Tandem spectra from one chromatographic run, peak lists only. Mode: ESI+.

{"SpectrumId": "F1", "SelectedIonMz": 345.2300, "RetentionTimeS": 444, "mz_values": [111.1152,135.1427,151.1096,155.1067,155.8662,161.1307,187.0788,189.9811,206.8641,211.2470,233.1664,235.1613,238.1160,244.0993,263.1177,273.0731,273.1549,275.1920,278.8926,279.2330,299.2066,305.2492,317.2569,326.2178,343.2268], "intensity_values": [750,884,730,750,711,750,788,884,962,807,750,865,730,750,769,1000,750,692,788,769,730,788,962,730,653]}

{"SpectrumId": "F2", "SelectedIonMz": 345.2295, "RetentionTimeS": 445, "mz_values": [119.0813,121.0660,127.0356,151.0413,151.8790,214.1122,226.2616,232.9327,234.1585,235.0940,261.1005,278.8929,281.1078,285.2341,291.8608,305.2590,326.2722,328.1949,329.2594,342.2130,343.1990,343.2290], "intensity_values": [460,487,474,487,737,553,605,460,553,395,460,460,527,500,460,513,487,540,579,632,487,1000]}

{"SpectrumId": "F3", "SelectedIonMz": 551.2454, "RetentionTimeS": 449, "mz_values": [133.0845,140.9634,154.9583,169.0973,183.0232,193.0803,239.1525,251.1347,278.1655,314.2829,321.1299,321.2422,356.8965,371.2327,420.2760,427.7146,441.6741,446.2429,451.2544,461.2751,466.7975,473.0062,475.2375,505.2463,507.3692,523.2496,533.2487,549.3047], "intensity_values": [331,384,316,263,286,301,323,278,271,263,293,473,263,353,286,323,286,398,263,316,353,293,301,271,263,293,1000,308]}

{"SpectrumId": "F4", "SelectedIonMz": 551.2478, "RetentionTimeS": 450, "mz_values": [238.8907,249.1412,262.1369,264.9286,267.1557,297.0521,322.2506,362.8544,362.9341,368.2201,371.2320,396.8314,422.2570,430.2248,434.8942,435.2609,441.3517,461.2311,461.3218,462.2387,473.3738,475.2542,476.2146,508.2379,510.2641,522.2242,523.2774,534.2573], "intensity_values": [393,478,468,425,489,553,478,415,457,457,468,404,543,404,478,425,415,393,457,447,393,425,415,425,596,649,1000,532]}

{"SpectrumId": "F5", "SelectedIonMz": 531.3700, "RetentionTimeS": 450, "mz_values": [213.1927,233.1149,235.0913,239.2385,243.9067,247.1565,295.9519,328.1982,349.1923,350.2047,396.1972,434.0023,434.2635,458.7902,460.8645,480.2277,486.9727], "intensity_values": [679,793,679,774,717,811,698,661,830,830,830,698,868,1000,661,849,679]}

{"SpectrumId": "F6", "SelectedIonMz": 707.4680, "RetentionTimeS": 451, "mz_values": [100.9985,187.0355,216.2406,226.9675,243.9472,255.1208,274.1665,277.1737,342.2166,344.9213,347.2388,349.3045,355.0713,371.2092,380.9359,382.2756,383.2075,383.2679,421.2639,431.9276,557.2306,577.3732,607.3276,621.1892,623.7615,647.7714,693.4039,703.4876], "intensity_values": [251,215,209,288,246,225,199,236,230,215,236,257,204,225,204,1000,225,634,209,251,262,204,215,283,209,215,246,230]}

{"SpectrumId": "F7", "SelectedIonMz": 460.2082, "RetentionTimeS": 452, "mz_values": [98.8616,107.9698,125.0134,127.0378,155.0272,157.0189,158.9654,187.0572,220.9431,226.9477,237.0793,242.9720,247.2786,253.0205,277.1472,279.1937,280.2013,303.2383,323.1231,329.1438,344.8543,349.1887,351.1180,351.1926,414.2174,415.2185,416.2163,441.3310], "intensity_values": [422,340,532,413,945,716,468,404,395,643,477,340,440,395,413,1000,404,413,495,349,349,376,376,440,596,835,808,367]}

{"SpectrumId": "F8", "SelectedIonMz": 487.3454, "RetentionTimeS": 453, "mz_values": [161.1385,216.9323,240.9225,305.1581,306.1533,350.1713,394.8634,401.1492,407.2115,459.7544,482.2270,485.2789], "intensity_values": [851,745,894,851,1000,745,830,809,894,787,660,766]}

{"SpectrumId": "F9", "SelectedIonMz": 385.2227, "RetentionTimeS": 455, "mz_values": [123.0427,139.0813,170.0618,177.0890,178.0948,181.0816,207.1077,218.1273,251.1398,257.1502,258.1547,260.2162,261.1427,265.8718,281.1955,298.1896,299.1921,300.1936,315.1892,338.1833,339.1917,340.1952,341.2024,349.1100,367.2259,382.2685,383.2236,383.2730], "intensity_values": [85,140,93,164,135,145,101,120,86,763,296,85,128,86,86,819,204,118,98,113,1000,241,113,85,201,387,189,390]}

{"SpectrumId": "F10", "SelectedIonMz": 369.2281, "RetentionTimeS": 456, "mz_values": [140.0689,225.1130,258.2838,284.1723,303.1559,331.1033,340.1057,353.2427,367.2218], "intensity_values": [204,171,175,183,154,183,179,158,1000]}

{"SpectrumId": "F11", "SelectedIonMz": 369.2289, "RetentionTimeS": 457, "mz_values": [191.1627,235.1248,264.1678,297.1960,303.1500,305.2621,339.6658,367.2199,367.2733], "intensity_values": [328,319,371,302,345,414,371,1000,310]}

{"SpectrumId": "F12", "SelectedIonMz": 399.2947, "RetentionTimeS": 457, "mz_values": [117.0848,264.1322,288.9199,313.1826,315.8830,317.2062,321.2328,333.1276,338.1122,339.2661,343.1964,351.2744,355.1647,355.1926,385.2403], "intensity_values": [898,959,715,1000,796,490,694,898,715,817,858,796,715,776,959]}

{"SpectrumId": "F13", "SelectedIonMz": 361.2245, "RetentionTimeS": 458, "mz_values": [179.1032,193.1187,194.1273,223.1296,233.1506,234.1520,235.1298,236.1356,237.1423,249.1440,274.1908,275.1641,275.1921,289.1750,291.1948,306.1798,315.1938,328.2646,343.2258,359.2538], "intensity_values": [33,57,40,71,79,23,585,58,44,30,1000,36,158,20,45,65,36,28,97,26]}

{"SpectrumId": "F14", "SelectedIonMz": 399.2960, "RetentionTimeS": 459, "mz_values": [101.0023,160.0838,171.1114,171.9638,179.1046,219.0180,247.0029,255.2094,275.0731,318.2183,331.2157,335.1867,340.1095,397.1800,397.2850], "intensity_values": [530,758,606,576,576,652,546,546,667,728,576,652,546,561,1000]}

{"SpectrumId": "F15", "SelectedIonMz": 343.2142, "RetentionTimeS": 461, "mz_values": [107.0864,111.0797,115.0456,129.0688,139.1073,155.0829,165.0887,173.1301,177.0940,183.1144,185.0956,185.1537,197.1336,199.1116,203.1456,205.1264,227.1440,229.1217,243.1705,243.2109,273.1857,288.1998,295.1375,299.2039,300.2078,327.2323,331.2233,341.1275], "intensity_values": [411,387,387,395,395,428,444,395,549,549,621,468,428,951,984,428,581,565,395,484,589,419,444,1000,621,476,411,403]}

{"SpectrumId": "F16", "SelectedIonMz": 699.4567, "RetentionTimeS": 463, "mz_values": [149.0516,232.1462,234.1565,235.1255,247.1691,249.1456,263.1610,275.1610,276.1611,279.1485,291.1553,299.1568,307.1706,315.1918,316.1941,343.2214,344.2246,359.2232,360.2302,361.2332,362.2382,363.2419,376.2918,383.2141,385.2344,386.2390,606.2874,697.4187], "intensity_values": [23,41,100,25,23,29,33,292,77,37,38,37,23,55,23,57,53,39,45,1000,203,67,24,31,61,39,31,33]}

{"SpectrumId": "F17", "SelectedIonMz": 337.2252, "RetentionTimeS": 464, "mz_values": [110.0313,142.0212,149.0937,151.0722,194.1261,195.1355,223.1283,233.1893,234.1237,235.1302,236.1334,263.1593,275.1980,291.2401,319.2228,321.2509], "intensity_values": [64,21,90,26,116,35,40,25,31,1000,155,22,34,20,94,21]}

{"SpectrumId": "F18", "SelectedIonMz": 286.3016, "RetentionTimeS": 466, "mz_values": [167.1469,183.0927,187.0785,207.0986,216.1347,257.1014,284.2883,284.3289], "intensity_values": [977,886,841,1000,955,886,886,977]}

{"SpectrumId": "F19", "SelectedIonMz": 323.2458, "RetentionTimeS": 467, "mz_values": [93.0693,106.0776,119.0870,139.1135,145.1017,149.1335,169.1198,171.1158,173.1313,185.1336,199.1342,203.1422,215.1708,219.1741,239.1809,247.2090,249.1862,257.1907,275.2008,276.2009,276.2964,277.1945,277.2224,280.1842,294.2777,303.2361,321.1373,321.2372], "intensity_values": [122,124,171,192,178,178,178,164,145,347,365,192,201,375,199,131,232,377,1000,140,126,140,152,124,129,258,194,611]}

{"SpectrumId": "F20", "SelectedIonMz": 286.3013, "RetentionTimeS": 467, "mz_values": [93.0712,106.0960,122.1060,129.0853,131.0898,207.1680,220.2131,221.1503,238.2265,238.2884,242.9442,267.1201,268.3011,284.3002,284.3295], "intensity_values": [348,348,441,322,365,365,297,398,491,381,297,348,441,365,1000]}

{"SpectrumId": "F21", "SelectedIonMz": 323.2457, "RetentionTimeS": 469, "mz_values": [95.0893,123.1191,135.0780,137.1307,145.0974,147.1136,159.1169,159.8927,163.1101,173.1369,185.1318,188.1122,203.1433,209.1590,219.1757,220.1778,221.1839,237.1589,239.1814,248.2069,257.1892,263.2011,275.2005,276.2021,294.2741,303.2289,321.1333,321.2395], "intensity_values": [170,257,248,257,257,176,244,173,173,241,479,331,251,189,1000,520,223,179,229,176,656,214,922,368,207,579,232,384]}

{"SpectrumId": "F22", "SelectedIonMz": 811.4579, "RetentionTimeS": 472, "mz_values": [243.0930,313.2714,331.1900,361.2344,373.1111,377.2736,387.1964,447.2943,469.2755,470.2790,541.3015,560.2820,643.4363,644.3723,707.4278,708.4345,723.4113,732.9518,747.4409,777.4728,778.4753,794.4734,795.4612,807.5882,808.6047,809.4526,809.5121,809.5868], "intensity_values": [439,426,433,446,737,365,480,372,804,406,507,412,372,507,797,622,365,379,406,1000,770,480,500,399,406,500,392,419]}

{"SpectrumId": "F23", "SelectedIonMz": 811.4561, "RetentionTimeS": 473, "mz_values": [158.9634,226.9530,234.1647,257.2012,285.2444,380.8546,385.1835,395.2395,409.1420,469.2823,470.2802,472.2242,516.2219,541.2958,612.3866,641.3892,644.3740,653.3867,654.3940,655.3901,706.4211,707.4271,708.4338,748.4368,777.4773,778.4810,807.5897,809.5498], "intensity_values": [208,242,258,216,203,233,267,436,229,657,339,233,229,250,513,309,343,941,377,225,242,428,339,292,1000,301,208,267]}

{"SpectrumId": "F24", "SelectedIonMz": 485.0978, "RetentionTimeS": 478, "mz_values": [109.0977,151.1144,159.1057,167.1098,201.8902,216.9198,218.1998,251.2029,252.1312,256.8878,273.1821,317.1185,339.0825,370.2428,372.1411,392.9863,429.3907,439.0878,441.8490,446.8039,450.6829,462.0397,464.1471,465.3657,468.4279,482.2920,482.7937,483.4340], "intensity_values": [787,803,656,606,590,672,672,852,754,688,688,705,738,672,672,688,705,574,771,688,672,688,721,1000,606,721,819,771]}

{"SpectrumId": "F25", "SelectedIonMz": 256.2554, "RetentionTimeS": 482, "mz_values": [118.9682,121.0812,158.1532,203.1962,232.0220,236.1422,237.1802,238.1130], "intensity_values": [803,1000,921,823,686,941,745,784]}

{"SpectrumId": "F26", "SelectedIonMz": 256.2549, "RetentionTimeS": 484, "mz_values": [102.0573,107.9635,127.1139,135.1242,137.0257,137.0910,149.1373,165.1627,171.9091,175.1445,182.7941,184.9722,187.1418,189.0468,189.1658,207.1786,209.1491,212.1476,213.1112,213.9181,216.9581,228.0282,231.9401,237.2047], "intensity_values": [912,807,684,649,877,736,1000,895,614,702,789,895,631,702,772,824,666,789,702,684,736,666,789,789]}

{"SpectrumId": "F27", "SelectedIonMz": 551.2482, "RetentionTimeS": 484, "mz_values": [223.1376,247.1375,299.1068,313.1719,343.2369,357.1442,434.2509,435.2442,446.2027,449.2289,460.2177,462.2796,463.2099,464.2065,474.8384,478.2405,483.2242,521.2983,522.2309,525.2001,525.2726,527.7073,533.2547,534.2510,536.2615,548.2676,549.2755,549.3366], "intensity_values": [533,543,522,456,402,380,446,424,391,739,685,391,979,511,402,424,413,467,413,413,370,424,946,402,370,1000,696,435]}

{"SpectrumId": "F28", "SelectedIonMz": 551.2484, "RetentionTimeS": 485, "mz_values": [175.1102,207.2363,236.1298,282.8988,297.1272,308.1481,319.2381,358.1528,401.3160,417.0862,436.8759,451.8414,460.2227,461.2245,461.2690,462.2365,463.2156,465.2522,477.2353,478.2315,487.2576,518.1217,520.9935,522.2209,524.2809,533.2572,534.2512,549.6255], "intensity_values": [342,376,350,333,419,393,342,342,350,342,342,350,479,641,590,573,1000,410,359,436,410,453,359,342,342,778,410,513]}

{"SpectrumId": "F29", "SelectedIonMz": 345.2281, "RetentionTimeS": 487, "mz_values": [117.0697,131.0828,133.1004,135.0779,141.1311,156.1422,157.1037,163.1532,171.1166,187.1061,207.0531,207.1362,233.1531,236.1544,249.1913,251.2029,265.1002,265.1974,266.1188,266.1967,267.1881,281.0407,283.2018,284.2263,301.2164,325.1475,334.7389,343.2255], "intensity_values": [172,172,154,345,157,172,157,154,307,356,169,213,195,157,157,183,187,146,169,191,191,157,161,172,296,154,154,1000]}

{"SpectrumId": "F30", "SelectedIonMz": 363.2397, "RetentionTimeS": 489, "mz_values": [135.0779,137.0583,175.1088,179.1014,189.1196,193.1188,205.1253,223.1281,226.9535,233.1516,234.1595,235.1319,235.1629,247.1670,251.1617,259.2022,263.1606,266.1495,274.1535,275.1612,276.1659,277.2129,305.2448,317.2010,345.2403,346.2457,347.2508,361.2352], "intensity_values": [159,29,42,28,57,34,36,30,34,41,1000,90,181,59,54,67,36,53,60,986,184,43,31,28,137,140,84,52]}

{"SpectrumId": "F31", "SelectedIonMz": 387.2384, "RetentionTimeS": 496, "mz_values": [100.0724,109.0999,121.1009,131.0828,172.0867,176.1127,178.0966,182.0254,182.0522,187.0272,227.0435,233.1634,255.1174,259.1299,270.9264,275.1757,279.1122,294.3105,295.1614,297.1446,299.1586,307.2249,308.0156,308.2255,309.2317,330.3363,333.2003,385.1582], "intensity_values": [75,82,62,94,80,70,96,93,78,68,68,80,68,185,66,70,77,66,80,94,91,1000,77,155,119,70,66,78]}

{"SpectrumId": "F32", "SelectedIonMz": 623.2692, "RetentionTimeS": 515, "mz_values": [239.0844,324.2364,345.1090,359.2235,368.3348,383.1451,421.2266,447.3049,452.2384,460.2405,462.7461,465.2302,465.6622,477.2075,485.2302,486.8625,503.2432,509.7968,521.2431,521.3483,534.2521,538.2484,549.2400,550.2581,559.2254,572.6998,605.2853,617.0680], "intensity_values": [447,489,468,553,489,489,479,606,468,553,511,553,553,606,692,521,1000,468,468,457,543,511,681,808,808,468,777,500]}

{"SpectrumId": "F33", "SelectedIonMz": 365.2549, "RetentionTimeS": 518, "mz_values": [110.0342,124.0516,149.0951,158.9612,160.1949,165.0902,179.1008,180.0571,193.1186,194.1299,221.1500,222.1575,223.1623,226.9543,237.1467,251.1587,262.1565,263.1617,264.1673,265.1704,291.1958,291.8812,320.2708,334.1277,347.2549,348.2589,349.2706,363.2429], "intensity_values": [47,36,182,55,33,40,54,32,92,43,31,250,66,58,86,89,45,1000,127,87,70,34,32,31,145,61,33,51]}

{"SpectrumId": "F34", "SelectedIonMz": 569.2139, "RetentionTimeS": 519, "mz_values": [158.9276,158.9667,186.0862,223.9317,226.9467,282.1123,288.9464,294.9351,298.1604,299.1948,301.1715,362.9229,365.2690,366.1711,411.3054,429.3490,430.9113,432.9363,433.1558,435.1589,515.0495,529.9630,550.3298,555.2247,566.2487,567.2435,567.4998], "intensity_values": [229,265,229,259,1000,259,223,693,265,277,380,434,241,283,235,301,367,241,229,392,241,253,271,271,151,175,211]}

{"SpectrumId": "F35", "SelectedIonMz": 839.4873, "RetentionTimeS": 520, "mz_values": [158.9603,203.0488,226.9500,257.1647,301.0913,315.0982,373.1044,377.2629,385.1952,497.3068,498.8945,499.2598,553.2601,566.8853,569.3295,631.4152,642.2897,669.4199,702.8610,735.4662,736.4607,775.4756,804.5021,805.5078,806.5123,822.5087,837.5084,837.5596], "intensity_values": [311,246,377,268,355,346,263,224,592,439,228,232,382,250,636,224,228,443,298,496,412,408,215,1000,737,285,382,544]}

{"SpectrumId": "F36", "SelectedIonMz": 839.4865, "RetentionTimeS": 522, "mz_values": [226.9494,301.0858,373.1058,385.1786,457.2075,497.3112,559.3612,566.9071,569.3344,570.3235,588.3013,625.3939,639.4105,640.4216,669.4118,681.4196,682.4202,702.8577,735.4580,736.4656,793.4854,805.5026,806.5099,821.5121,822.5161,836.5630,837.4975,837.5554], "intensity_values": [438,879,308,262,317,471,258,271,337,387,408,279,346,350,408,575,258,408,733,387,325,1000,825,337,325,275,454,642]}

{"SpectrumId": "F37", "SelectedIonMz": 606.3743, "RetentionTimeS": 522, "mz_values": [249.2105,261.1295,263.1236,265.1233,273.1787,309.2293,349.2409,365.2739,402.3102,411.3646,460.2113,472.8980,484.3632,516.2759,531.0420,531.2407,535.2839,549.2404,550.3015,551.2657,558.8436,559.2298,577.2561,591.2644,592.3576,603.4077,604.3929,604.4344], "intensity_values": [408,392,1000,375,300,350,342,325,300,392,400,308,308,367,392,550,408,342,408,308,358,625,400,992,350,767,625,517]}

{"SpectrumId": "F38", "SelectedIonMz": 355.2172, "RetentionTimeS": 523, "mz_values": [99.0634,117.0740,135.0779,145.1146,193.1246,213.1954,219.0180,220.9309,226.0338,230.0222,235.2406,249.0498,258.2743,261.2255,288.9201,295.2796,297.2714,311.2712,313.2906,314.2966,316.2756,331.2979,332.3044,337.2488,352.6782,353.2819,353.6881], "intensity_values": [407,228,246,287,228,251,246,527,222,257,234,257,210,216,455,335,240,264,419,306,317,1000,192,234,216,389,257]}

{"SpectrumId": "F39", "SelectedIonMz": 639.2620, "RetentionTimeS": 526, "mz_values": [294.9937,307.2269,308.2308,337.0231,355.2256,420.2229,451.2065,452.2186,465.2251,466.2330,467.2416,477.2560,492.2156,492.2566,493.2669,494.2651,495.2722,503.2376,521.2483,522.2635,537.2521,538.2534,539.2643,547.2244,565.2413,566.2510,567.2483,637.3055], "intensity_values": [239,833,402,291,402,316,265,274,350,1000,248,291,359,350,602,299,363,393,453,380,239,722,278,274,671,645,239,385]}

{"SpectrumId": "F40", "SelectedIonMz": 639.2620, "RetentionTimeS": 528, "mz_values": [307.2255,399.1932,451.2139,452.2176,465.2288,466.2335,467.2329,492.2120,493.2549,494.2640,495.2650,503.2415,504.2389,505.2510,509.2099,521.2523,522.2654,523.2319,537.2459,538.2523,539.2599,547.2288,548.2380,549.2505,565.2430,566.2451,567.2640,621.2757], "intensity_values": [263,160,289,232,396,665,142,289,358,683,143,675,252,176,198,379,251,227,212,1000,445,252,181,214,626,247,140,176]}

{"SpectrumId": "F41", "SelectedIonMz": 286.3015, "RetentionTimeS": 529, "mz_values": [107.0860,113.0958,119.9794,121.1026,123.1261,132.9943,135.0820,165.1596,185.8822,189.1638,189.1940,190.1671,191.1620,204.1357,207.1799,208.1708,217.1156,240.9214,241.1655,253.2062,268.2586,268.2978,284.2945], "intensity_values": [389,271,278,306,250,250,292,271,264,285,313,320,278,257,354,250,347,285,320,278,250,208,1000]}

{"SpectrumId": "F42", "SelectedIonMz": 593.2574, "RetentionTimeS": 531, "mz_values": [234.1493,278.1023,307.2233,314.2721,339.2897,371.1554,433.2328,447.2120,448.2150,460.2226,460.4459,479.2730,489.2286,492.7923,505.2325,521.2124,521.3896,532.3818,533.2545,534.2589,535.2571,547.2305,549.2130,562.2617,564.2288,576.2640,591.2628,591.3746], "intensity_values": [94,79,127,70,74,74,99,80,115,190,74,75,72,118,267,75,84,94,1000,158,104,74,77,72,146,74,190,161]}

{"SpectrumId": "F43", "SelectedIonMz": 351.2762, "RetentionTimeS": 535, "mz_values": [125.0972,149.1044,156.9782,189.9501,197.8682,199.1618,205.2146,235.9055,239.0156,250.1588,251.1987,293.2804,299.9149,305.2050,311.2906,313.2948,329.1455,331.2987,333.2800,334.2811,349.1759,349.3114], "intensity_values": [270,212,218,235,294,241,282,253,247,282,253,171,212,235,153,223,229,1000,318,453,212,153]}

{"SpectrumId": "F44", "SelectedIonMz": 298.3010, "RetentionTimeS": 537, "mz_values": [109.1015,132.1624,184.8849,185.1312,197.0126,212.0396,228.2318,229.2335,231.0096,232.9224,257.2476,287.7391], "intensity_values": [518,704,457,482,605,543,728,518,469,432,1000,753]}

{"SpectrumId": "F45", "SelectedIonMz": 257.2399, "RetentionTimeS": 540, "mz_values": [89.0637,95.0872,101.0645,103.0740,109.1034,111.0825,117.0906,123.1179,125.0933,125.1314,130.9098,135.1186,139.1156,145.1224,162.8002,163.1512,167.1436,173.1539,174.1583,183.1767,187.1709,195.1740,195.2102,201.1840,205.0106,219.2074,224.9074,233.2122], "intensity_values": [382,464,546,873,473,400,1000,391,373,364,663,409,355,418,509,382,446,345,373,446,646,336,336,345,345,345,482,373]}

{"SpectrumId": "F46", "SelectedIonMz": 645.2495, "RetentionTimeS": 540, "mz_values": [108.0816,243.1427,302.2180,342.2572,467.2147,498.1973,500.2234,506.2802,510.2318,511.2512,527.2454,533.2535,534.2554,537.2278,538.2320,539.1960,554.2329,556.2415,571.2184,572.2307,573.2521,581.2208,582.2155,601.2777,602.4166,625.4181,627.2646,642.9510], "intensity_values": [93,91,117,91,96,134,164,102,181,91,128,155,106,1000,370,89,132,136,119,110,98,318,217,176,100,98,176,127]}

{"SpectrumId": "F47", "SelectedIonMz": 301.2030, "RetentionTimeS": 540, "mz_values": [110.1013,111.1217,127.1365,145.1170,146.1260,160.1395,165.1911,173.1485,181.9449,195.1768,222.2290,235.1364,239.2421,240.2403,257.2491,258.2503,259.2512,276.2574,277.2584,282.2837,294.7275], "intensity_values": [86,88,79,90,88,95,86,95,86,90,126,82,168,188,199,1000,97,300,62,82,95]}

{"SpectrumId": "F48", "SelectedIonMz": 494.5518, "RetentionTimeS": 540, "mz_values": [142.9959,181.0520,182.8751,241.2346,242.2869,270.3143,285.0224,373.6984,424.7312,430.1383,454.9785,491.2737], "intensity_values": [561,621,591,576,591,636,561,1000,849,530,682,530]}

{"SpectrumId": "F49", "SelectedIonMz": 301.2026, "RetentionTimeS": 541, "mz_values": [103.0772,122.1038,123.1154,124.1268,127.9567,136.1208,141.1640,159.1433,160.1367,162.9066,173.1481,184.9775,223.1968,237.2167,239.2341,240.2384,257.2469,258.1782,258.2495,259.2548,259.9594,260.2490,275.2315,275.2622,276.2621,280.6902,283.1867,299.1651], "intensity_values": [81,79,74,86,72,69,87,63,65,96,117,67,70,62,67,218,315,62,1000,183,67,120,65,111,94,70,63,67]}

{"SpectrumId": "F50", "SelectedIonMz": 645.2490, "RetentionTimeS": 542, "mz_values": [165.1217,227.1482,259.0744,301.2102,318.1649,329.1866,359.2195,365.2616,387.2583,389.1839,420.2383,458.2866,479.3681,493.7330,503.2160,507.2873,511.2535,537.2224,538.2295,555.2228,561.3388,572.2368,576.3681,581.2203,625.4344,625.4715,642.2380,642.4226], "intensity_values": [185,205,185,367,170,158,259,166,166,170,197,158,174,166,282,178,406,1000,402,243,193,178,162,224,305,232,243,197]}

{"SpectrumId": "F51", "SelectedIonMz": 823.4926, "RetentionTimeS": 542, "mz_values": [239.2406,313.2694,315.1044,349.1995,391.2863,395.2876,497.3045,498.3103,521.2660,569.3280,570.3326,681.4145,682.4193,682.4865,683.4250,694.4595,696.4352,707.4484,709.4432,721.4484,722.4479,723.4479,765.4734,777.4684,778.4680,807.4995,820.5551,821.5005], "intensity_values": [224,192,220,233,217,188,763,169,169,387,265,1000,805,169,169,208,281,198,249,786,671,307,173,198,211,227,204,939]}

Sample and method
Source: Cyanobacteria
MS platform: maXis
Preparation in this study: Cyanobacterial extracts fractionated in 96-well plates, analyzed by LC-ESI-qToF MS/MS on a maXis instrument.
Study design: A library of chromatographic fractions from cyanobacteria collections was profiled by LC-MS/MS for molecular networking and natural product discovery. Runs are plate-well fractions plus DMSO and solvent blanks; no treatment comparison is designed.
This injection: method: LC-ESI-qToF MS/MS, maXis
Dataset: Cyanobacteria
